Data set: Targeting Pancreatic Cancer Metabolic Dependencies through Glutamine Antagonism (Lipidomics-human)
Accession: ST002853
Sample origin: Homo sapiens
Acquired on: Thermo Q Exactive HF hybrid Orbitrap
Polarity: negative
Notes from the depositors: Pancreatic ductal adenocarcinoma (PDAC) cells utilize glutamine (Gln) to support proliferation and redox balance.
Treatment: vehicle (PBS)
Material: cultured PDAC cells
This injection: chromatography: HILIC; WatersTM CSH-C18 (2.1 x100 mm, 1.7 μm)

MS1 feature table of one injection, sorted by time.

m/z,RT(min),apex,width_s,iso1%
425.079,13.66,3.3e4,19,-
429.086,13.66,2.1e4,19,-
114.937,13.69,8.4e4,7,-
90.986,13.69,7.5e4,8,-
80.964,13.69,2.6e4,142,-
77.746,13.69,1.9e4,8,-
75.993,13.71,5.3e4,102,-
94.991,13.71,4.3e4,40,-
165.018,13.71,1.9e4,17,-
85.998,13.76,2.6e4,85,-
121.473,13.76,2.3e4,28,-
134.046,13.78,2.3e4,39,-
505.987,13.78,2.3e4,46,-
90.985,13.87,2.0e4,7,-
125.899,13.94,4.3e4,12,-
94.963,13.96,8.8e4,14,-
121.516,13.96,2.1e4,11,-
90.986,13.99,8.3e4,22,-
94.996,13.99,5.9e4,23,-
118.933,13.99,2.8e4,11,-
76.981,13.99,1.9e4,18,-
232.895,14.01,2.4e4,40,-
238.907,14.05,2.5e4,56,-
166.053,14.08,1.1e5,75,-
190.918,14.08,1.0e5,72,-
96.968,14.08,8.3e4,87,-
125.899,14.08,3.4e4,10,-
121.474,14.08,2.1e4,8,-
121.518,14.08,1.9e4,12,-
222.929,14.10,4.8e4,57,-
222.914,14.10,4.5e4,54,-
188.954,14.10,3.6e4,50,-
206.951,14.10,1.9e4,61,-
90.954,14.12,8.1e4,25,-
256.890,14.12,6.3e4,57,-
94.991,14.15,3.9e4,11,-
121.519,14.15,2.0e4,8,-
76.957,14.15,1.9e4,69,-
140.965,14.19,2.3e4,28,-
152.916,14.22,3.7e4,10,-
121.477,14.22,2.0e4,5,-
112.051,14.26,2.1e4,61,-
119.942,14.29,3.1e4,106,-
236.023,14.31,4.9e4,15,-
114.936,14.36,8.7e4,6,-
94.996,14.36,5.3e4,7,-
94.991,14.38,4.6e4,21,-
121.519,14.38,2.2e4,11,-
188.954,14.40,2.2e4,21,-
118.941,14.43,5.6e4,14,-
305.569,14.43,3.2e4,15,-
673.056,14.45,3.8e4,15,26
90.985,14.45,2.5e4,7,-
121.473,14.45,2.1e4,6,-
77.746,14.45,1.9e4,11,-
114.937,14.54,8.0e4,18,-
125.899,14.54,3.3e4,18,-
116.070,14.54,2.1e4,32,-
261.072,14.59,2.8e4,15,-
125.899,14.61,3.2e4,7,-
121.474,14.61,2.3e4,34,-
157.123,14.64,2.3e4,35,-
96.941,14.66,1.0e5,6,-
96.926,14.68,3.7e4,22,-
272.882,14.73,5.3e4,22,-
88.987,14.73,3.7e4,23,-
77.747,14.73,2.1e4,11,-
79.956,14.75,5.4e4,11,-
195.905,14.75,4.0e4,114,-
77.780,14.75,2.4e4,18,-
157.122,14.75,2.0e4,12,-
192.909,14.77,6.4e4,37,-
125.899,14.77,3.0e4,20,-
121.476,14.77,2.4e4,7,-
90.954,14.80,8.3e4,19,-
121.520,14.80,5.7e4,6,-
121.475,14.80,5.5e4,7,-
77.770,14.80,4.7e4,6,-
77.747,14.80,4.6e4,6,-
98.937,14.80,4.1e4,10,-
121.498,14.80,3.5e4,4,-
96.733,14.80,3.2e4,7,-
288.830,14.80,3.0e4,15,-
97.186,14.80,3.0e4,11,-
121.454,14.80,2.9e4,6,-
77.736,14.80,2.5e4,6,-
152.882,14.80,2.3e4,11,-
91.005,14.80,2.2e4,12,-
154.912,14.80,2.2e4,18,-
218.943,14.80,2.1e4,11,-
352.810,14.80,1.9e4,14,-
79.956,14.82,1.1e5,11,-
259.838,14.82,6.8e4,6,-
314.863,14.82,6.5e4,10,12
77.746,14.82,5.0e4,10,-
138.969,14.82,4.9e4,11,-
216.896,14.82,4.9e4,12,18
195.926,14.82,3.9e4,7,-
176.932,14.82,3.9e4,15,-
236.883,14.82,3.7e4,7,-
450.789,14.82,3.7e4,8,-
272.853,14.82,3.5e4,15,-
77.781,14.82,3.5e4,10,-
176.884,14.82,3.4e4,14,-
99.924,14.82,3.2e4,22,-
143.914,14.82,2.7e4,16,-
191.018,14.82,2.7e4,11,-
254.893,14.82,2.2e4,7,-
98.973,14.82,2.2e4,15,-
77.736,14.82,2.2e4,10,-
197.884,14.82,2.1e4,8,-
175.935,14.82,2.0e4,10,-
354.807,14.82,1.9e4,10,-
90.986,14.85,8.7e4,15,-
94.996,14.85,5.7e4,15,-
98.972,14.85,4.5e4,10,-
179.881,14.85,4.3e4,8,-
121.496,14.85,4.3e4,10,-
77.747,14.85,3.9e4,6,-
121.452,14.85,3.2e4,8,-
352.822,14.85,3.1e4,12,-
121.540,14.85,2.9e4,12,-
77.767,14.85,2.7e4,6,-
176.882,14.85,2.6e4,11,-
332.836,14.85,2.5e4,11,-
336.857,14.85,2.4e4,10,-
100.984,14.85,2.3e4,22,-
143.915,14.85,2.1e4,22,-
165.019,14.85,2.0e4,34,-
254.855,14.87,6.7e4,16,-
121.517,14.87,4.7e4,8,-
77.768,14.87,4.0e4,8,-
121.472,14.87,3.7e4,7,-
121.515,14.87,2.8e4,7,-
238.878,14.87,2.6e4,15,-
348.901,14.87,2.5e4,10,-
232.882,14.87,2.4e4,11,-
121.470,14.87,2.4e4,10,-
77.778,14.87,2.3e4,5,-
121.537,14.87,2.2e4,7,-
121.449,14.87,2.1e4,8,-
77.733,14.87,2.0e4,8,-
270.924,14.87,1.9e4,12,-
111.007,14.89,8.8e4,12,-
290.966,14.89,5.9e4,17,-
94.991,14.89,5.8e4,52,-
226.885,14.89,5.3e4,29,-
121.473,14.89,5.0e4,8,-
77.745,14.89,3.1e4,7,-
121.494,14.89,3.0e4,8,-
77.734,14.89,2.6e4,10,-
368.787,14.89,2.6e4,12,-
191.020,14.89,2.5e4,11,-
254.910,14.89,2.3e4,12,-
253.913,14.89,2.2e4,12,-
91.005,14.89,2.0e4,23,-
330.891,14.89,2.0e4,12,-
93.017,14.89,1.9e4,44,-
174.011,14.89,1.9e4,8,-
112.050,14.91,2.0e4,14,-
94.963,14.93,9.0e4,12,-
258.881,14.93,2.1e4,30,-
90.986,14.96,7.7e4,8,-
114.937,14.96,7.2e4,18,-
94.996,14.96,4.8e4,9,-
210.907,14.96,4.1e4,30,10
195.905,14.96,3.5e4,37,-
292.856,14.96,2.6e4,18,-
117.927,15.00,3.5e4,51,-
96.976,15.03,1.0e5,6,-
90.954,15.03,7.2e4,23,-
96.941,15.03,6.9e4,7,-
78.958,15.07,9.6e4,26,-
90.955,15.09,7.9e4,8,-
94.963,15.09,3.6e4,21,-
482.959,15.09,2.2e4,43,-
121.472,15.09,2.2e4,7,-
111.008,15.14,2.0e4,46,-
114.937,15.16,8.7e4,14,-
121.473,15.16,2.1e4,12,-
77.746,15.16,1.9e4,11,-
121.517,15.19,2.0e4,8,-
121.473,15.21,2.0e4,29,-
154.946,15.26,4.1e4,83,-
121.475,15.28,2.0e4,7,-
90.986,15.30,8.0e4,18,-
173.009,15.30,2.4e4,12,-
137.953,15.30,2.1e4,47,-
116.071,15.32,2.1e4,36,-
94.991,15.35,5.5e4,8,-
114.935,15.37,2.2e4,8,-
90.954,15.44,8.3e4,17,-
91.005,15.44,1.9e4,15,-
125.899,15.46,3.1e4,30,-
188.953,15.53,3.8e4,46,-
90.955,15.55,6.6e4,10,-
94.997,15.55,4.3e4,17,-
154.947,15.55,3.7e4,21,-
112.984,15.55,3.1e4,62,-
112.050,15.58,2.0e4,48,-
